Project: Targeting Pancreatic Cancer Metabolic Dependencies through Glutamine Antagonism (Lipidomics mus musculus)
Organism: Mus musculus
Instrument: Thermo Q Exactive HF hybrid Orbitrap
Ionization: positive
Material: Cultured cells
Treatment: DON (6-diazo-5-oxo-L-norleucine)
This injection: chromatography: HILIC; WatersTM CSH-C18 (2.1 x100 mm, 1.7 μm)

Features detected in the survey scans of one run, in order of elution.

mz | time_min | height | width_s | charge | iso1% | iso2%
387.2885 | 15.33 | 5.7e4 | 9 | - | - | -
979.6044 | 15.33 | 5.3e4 | 10 | 1 | 43 | -
611.5391 | 15.33 | 5.1e4 | 5 | - | - | -
530.4641 | 15.33 | 4.0e4 | 13 | - | - | -
861.6802 | 15.33 | 3.7e4 | 5 | - | - | -
531.4765 | 15.33 | 2.8e4 | 10 | - | - | -
638.6553 | 15.33 | 2.0e4 | 34 | - | - | -
570.5447 | 15.35 | 1.7e5 | 12 | 1 | 41 | -
672.5917 | 15.35 | 1.6e5 | 5 | 1 | 48 | -
868.6776 | 15.35 | 1.2e5 | 7 | 1 | 56 | -
677.5474 | 15.35 | 1.0e5 | 5 | - | - | -
655.5649 | 15.35 | 1.0e5 | 5 | 1 | 53 | -
627.5662 | 15.35 | 9.7e4 | 5 | - | - | -
713.6184 | 15.35 | 7.8e4 | 5 | - | - | -
650.5712 | 15.35 | 3.7e4 | 13 | - | - | -
876.7040 | 15.35 | 3.3e4 | 6 | - | - | -
471.4765 | 15.35 | 1.7e4 | 10 | - | - | -
703.5976 | 15.37 | 1.9e5 | 5 | 1 | 51 | -
688.5863 | 15.37 | 9.5e4 | 4 | - | - | -
780.5874 | 15.37 | 7.9e4 | 20 | - | - | -
762.6355 | 15.37 | 7.1e4 | 14 | - | - | -
1170.0213 | 15.37 | 4.1e4 | 6 | 1 | 73 | -
802.5697 | 15.37 | 3.5e4 | 15 | - | - | -
540.5343 | 15.37 | 3.1e4 | 28 | - | - | -
429.3680 | 15.37 | 1.9e4 | 36 | - | - | -
545.4554 | 15.37 | 1.7e4 | 11 | - | - | -
633.4846 | 15.39 | 2.0e5 | 5 | 1 | 45 | -
788.6515 | 15.39 | 1.6e5 | 13 | 1 | 55 | 16
595.5287 | 15.39 | 1.5e5 | 5 | 1 | 32 | -
784.6203 | 15.39 | 1.3e5 | 6 | 1 | 50 | -
702.4878 | 15.39 | 1.0e5 | 5 | - | - | -
544.5293 | 15.39 | 4.7e4 | 11 | - | - | -
682.6340 | 15.39 | 3.5e4 | 5 | - | - | -
654.6025 | 15.39 | 3.5e4 | 5 | - | - | -
668.6181 | 15.39 | 3.3e4 | 8 | - | - | -
699.5140 | 15.39 | 2.9e4 | 5 | - | - | -
434.3105 | 15.39 | 2.6e4 | 64 | - | - | -
810.6337 | 15.39 | 2.2e4 | 9 | - | - | -
435.2945 | 15.39 | 1.7e4 | 37 | - | - | -
354.2480 | 15.39 | 1.5e4 | 14 | - | - | -
621.5445 | 15.41 | 9.7e4 | 7 | 1 | 40 | -
1196.0373 | 15.41 | 3.2e4 | 5 | 1 | 86 | -
479.4427 | 15.41 | 1.5e4 | 8 | - | - | -
659.5003 | 15.44 | 1.7e5 | 7 | 1 | 43 | -
1295.3624 | 15.44 | 1.1e5 | 4 | 1 | 104 | 95
1335.3882 | 15.44 | 8.1e4 | 4 | 1 | 117 | -
1294.3609 | 15.44 | 7.9e4 | 4 | - | - | -
874.6514 | 15.44 | 7.9e4 | 7 | 1 | 52 | -
728.5056 | 15.44 | 7.1e4 | 5 | - | - | -
703.5828 | 15.44 | 5.5e4 | 9 | 1 | 44 | -
698.6283 | 15.44 | 3.4e4 | 12 | - | - | -
394.3460 | 15.44 | 2.9e4 | 136 | - | - | -
469.3281 | 15.44 | 2.2e4 | 82 | - | - | -
393.2899 | 15.44 | 1.7e4 | 25 | - | - | -
561.5232 | 15.46 | 2.0e5 | 12 | 1 | 37 | -
637.5875 | 15.46 | 1.4e5 | 11 | - | - | -
792.6701 | 15.46 | 1.2e5 | 4 | 1 | 54 | -
800.6146 | 15.46 | 7.1e4 | 6 | - | - | -
774.5995 | 15.46 | 6.4e4 | 7 | 1 | 58 | -
917.6406 | 15.46 | 4.3e4 | 9 | - | - | -
492.2626 | 15.46 | 2.1e4 | 32 | - | - | -
359.2396 | 15.46 | 1.8e4 | 36 | - | - | -
922.6575 | 15.48 | 1.0e5 | 7 | - | - | -
782.6046 | 15.48 | 9.1e4 | 6 | - | - | -
529.4609 | 15.48 | 7.6e4 | 35 | - | - | -
554.3922 | 15.48 | 1.9e4 | 69 | - | - | -
360.3616 | 15.48 | 1.6e4 | 18 | - | - | -
891.6247 | 15.51 | 7.8e4 | 6 | - | - | -
365.3042 | 15.51 | 2.1e4 | 13 | - | - | -
746.6069 | 15.53 | 1.6e5 | 7 | 1 | 52 | -
896.6430 | 15.53 | 7.6e4 | 6 | 1 | 55 | -
629.5500 | 15.53 | 3.8e4 | 6 | - | - | -
638.6068 | 15.53 | 3.2e4 | 19 | - | - | -
526.4305 | 15.53 | 2.1e4 | 30 | - | - | -
399.2500 | 15.53 | 1.8e4 | 71 | - | - | -
512.5030 | 15.53 | 1.8e4 | 13 | - | - | -
405.3468 | 15.53 | 1.8e4 | 35 | - | - | -
602.9792 | 15.53 | 1.7e4 | 26 | - | - | -
827.6987 | 15.55 | 1.3e5 | 5 | 1 | 54 | -
357.2992 | 15.55 | 6.9e4 | 5 | - | - | -
600.5556 | 15.55 | 4.5e4 | 9 | - | - | -
605.5106 | 15.55 | 4.4e4 | 9 | - | - | -
849.6811 | 15.55 | 2.9e4 | 7 | - | - | -
830.6620 | 15.55 | 2.2e4 | 7 | - | - | -
772.6203 | 15.55 | 2.0e4 | 13 | - | - | -
395.3109 | 15.55 | 1.9e4 | 62 | - | - | -
815.2833 | 15.55 | 1.8e4 | 15 | - | - | -
570.4567 | 15.55 | 1.5e4 | 19 | - | - | -
800.6518 | 15.58 | 1.7e5 | 7 | 1 | 50 | -
592.5656 | 15.58 | 9.2e4 | 8 | 1 | 45 | -
650.6190 | 15.58 | 8.3e4 | 6 | 1 | 36 | -
826.6680 | 15.58 | 7.6e4 | 7 | - | - | -
733.7170 | 15.58 | 7.0e4 | 6 | - | - | -
684.5684 | 15.58 | 5.5e4 | 9 | - | - | -
753.5720 | 15.58 | 4.4e4 | 6 | - | - | -
841.7146 | 15.58 | 3.2e4 | 5 | - | - | -
521.1176 | 15.58 | 1.6e4 | 75 | - | - | -
385.1776 | 15.58 | 1.5e4 | 23 | - | - | -
627.5315 | 15.61 | 1.2e5 | 8 | 1 | 42 | -
622.5765 | 15.61 | 1.1e5 | 13 | 1 | 44 | -
908.6429 | 15.61 | 8.1e4 | 5 | - | - | -
455.1879 | 15.61 | 4.4e4 | 170 | - | - | -
658.5527 | 15.61 | 3.8e4 | 5 | - | - | -
822.6345 | 15.61 | 2.6e4 | 6 | - | - | -
605.5498 | 15.63 | 1.0e5 | 8 | - | - | -
541.5186 | 15.63 | 5.7e4 | 7 | - | - | -
663.6029 | 15.63 | 5.0e4 | 10 | - | - | -
544.5293 | 15.63 | 1.4e4 | 13 | - | - | -
705.6131 | 15.65 | 9.0e4 | 6 | 1 | 55 | -
563.5004 | 15.65 | 4.1e4 | 10 | - | - | -
351.2500 | 15.65 | 1.6e4 | 17 | - | - | -
567.5339 | 15.67 | 2.0e5 | 8 | 1 | 39 | -
589.5158 | 15.67 | 1.6e5 | 8 | 1 | 32 | -
812.6962 | 15.67 | 1.2e5 | 5 | 1 | 40 | -
834.6783 | 15.67 | 1.2e5 | 5 | 1 | 62 | -
798.6342 | 15.67 | 9.6e4 | 5 | 1 | 51 | -
549.5233 | 15.67 | 7.9e4 | 6 | 1 | 47 | -
625.5872 | 15.67 | 4.2e4 | 6 | - | - | -
584.5605 | 15.67 | 3.5e4 | 11 | 1 | 53 | -
712.6077 | 15.67 | 2.3e4 | 5 | - | - | -
824.6497 | 15.69 | 1.7e5 | 8 | 1 | 51 | -
850.6649 | 15.69 | 8.1e4 | 7 | 1 | 57 | -
593.5499 | 15.69 | 5.8e4 | 9 | 1 | 40 | -
909.6262 | 15.69 | 5.6e4 | 8 | 1 | 51 | -
615.5316 | 15.69 | 5.0e4 | 11 | - | - | -
696.6491 | 15.69 | 3.5e4 | 8 | 1 | 48 | -
935.6413 | 15.69 | 2.7e4 | 5 | - | - | -
651.6029 | 15.69 | 1.9e4 | 11 | - | - | -
575.5391 | 15.69 | 1.7e4 | 9 | - | - | -
414.2303 | 15.69 | 1.7e4 | 11 | - | - | -
631.5264 | 15.71 | 1.2e5 | 7 | 1 | 52 | 17
854.6983 | 15.71 | 1.1e5 | 5 | 1 | 50 | -
1369.3812 | 15.71 | 8.8e4 | 4 | 1 | 112 | 84
652.5868 | 15.71 | 8.3e4 | 9 | 1 | 43 | -
1409.4077 | 15.71 | 6.5e4 | 4 | 1 | 113 | -
657.5422 | 15.71 | 4.5e4 | 12 | - | - | -
357.0660 | 15.71 | 1.5e4 | 11 | - | - | -
622.6127 | 15.73 | 1.5e5 | 13 | - | - | -
644.5947 | 15.73 | 8.2e4 | 9 | - | - | -
672.5918 | 15.73 | 7.4e4 | 6 | 1 | 53 | -
677.5472 | 15.73 | 7.3e4 | 6 | 1 | 54 | -
680.6658 | 15.73 | 5.5e4 | 13 | - | - | -
902.3171 | 15.73 | 4.8e4 | 9 | 1 | 89 | 81
713.6183 | 15.73 | 4.2e4 | 7 | - | - | -
356.0685 | 15.73 | 2.0e4 | 36 | - | - | -
665.5744 | 15.73 | 1.6e4 | 18 | - | - | -
693.6132 | 15.73 | 1.6e4 | 8 | - | - | -
740.6379 | 15.73 | 1.6e4 | 11 | - | - | -
666.6388 | 15.76 | 8.3e4 | 12 | 1 | 57 | -
555.8888 | 15.76 | 5.4e4 | 7 | - | - | -
694.7178 | 15.76 | 4.7e4 | 8 | 1 | 44 | -
610.5763 | 15.76 | 3.2e4 | 12 | - | - | -
389.3041 | 15.76 | 3.0e4 | 8 | - | - | -
628.5505 | 15.76 | 2.5e4 | 30 | - | - | -
737.4833 | 15.76 | 1.6e4 | 19 | - | - | -
669.5263 | 15.76 | 1.6e4 | 16 | - | - | -
758.6049 | 15.78 | 2.1e5 | 7 | 1 | 41 | -
631.5654 | 15.78 | 1.7e5 | 7 | 1 | 34 | -
651.6504 | 15.78 | 1.6e5 | 8 | 1 | 38 | 11
653.5473 | 15.78 | 1.6e5 | 7 | 1 | 45 | -
593.5972 | 15.78 | 1.6e5 | 8 | 1 | 42 | -
670.6102 | 15.78 | 1.6e5 | 9 | 1 | 40 | -
648.5923 | 15.78 | 1.6e5 | 7 | 1 | 42 | -
706.6811 | 15.78 | 1.0e5 | 11 | 1 | 51 | -
689.6184 | 15.78 | 9.6e4 | 7 | 1 | 40 | -
784.6208 | 15.78 | 7.7e4 | 9 | - | - | -
679.5634 | 15.78 | 6.9e4 | 6 | - | - | -
780.5870 | 15.78 | 5.4e4 | 7 | 1 | 49 | -
624.6223 | 15.78 | 4.2e4 | 16 | - | - | -
852.6863 | 15.78 | 4.1e4 | 12 | 1 | 83 | -
749.5369 | 15.78 | 3.6e4 | 10 | - | - | -
680.7019 | 15.78 | 3.5e4 | 9 | 1 | 60 | -
566.5691 | 15.78 | 3.3e4 | 16 | - | - | -
675.6109 | 15.78 | 3.0e4 | 6 | - | - | -
691.4841 | 15.78 | 2.6e4 | 13 | - | - | -
778.5887 | 15.78 | 2.5e4 | 21 | - | - | -
802.5697 | 15.78 | 2.4e4 | 6 | - | - | -
806.6018 | 15.78 | 2.1e4 | 6 | - | - | -
792.6708 | 15.78 | 2.1e4 | 6 | - | - | -
708.5106 | 15.78 | 1.6e4 | 12 | - | - | -
833.6972 | 15.78 | 1.5e4 | 6 | - | - | -
605.5498 | 15.80 | 2.1e5 | 5 | 1 | 38 | -
634.6128 | 15.80 | 2.0e5 | 5 | 1 | 41 | -
768.6277 | 15.80 | 1.9e5 | 5 | 1 | 55 | -
820.6626 | 15.80 | 1.9e5 | 5 | 1 | 58 | 23
627.5317 | 15.80 | 1.7e5 | 6 | 1 | 42 | -
798.6809 | 15.80 | 1.7e5 | 5 | 1 | 50 | -
656.5945 | 15.80 | 1.6e5 | 5 | 1 | 46 | -
692.6657 | 15.80 | 1.5e5 | 5 | 1 | 53 | -
622.5766 | 15.80 | 1.0e5 | 7 | 1 | 50 | -
974.7490 | 15.80 | 9.2e4 | 5 | - | - | -
616.6021 | 15.80 | 9.1e4 | 5 | 1 | 43 | -
773.5830 | 15.80 | 7.7e4 | 5 | - | - | -
996.7306 | 15.80 | 7.2e4 | 5 | - | - | -
587.5383 | 15.80 | 6.0e4 | 4 | - | - | -
690.6024 | 15.80 | 5.9e4 | 5 | - | - | -
663.6027 | 15.80 | 5.5e4 | 8 | - | - | -
780.6671 | 15.80 | 2.5e4 | 9 | - | - | -
705.6134 | 15.82 | 1.9e5 | 5 | 1 | 46 | -
803.6991 | 15.82 | 8.8e4 | 5 | - | - | -
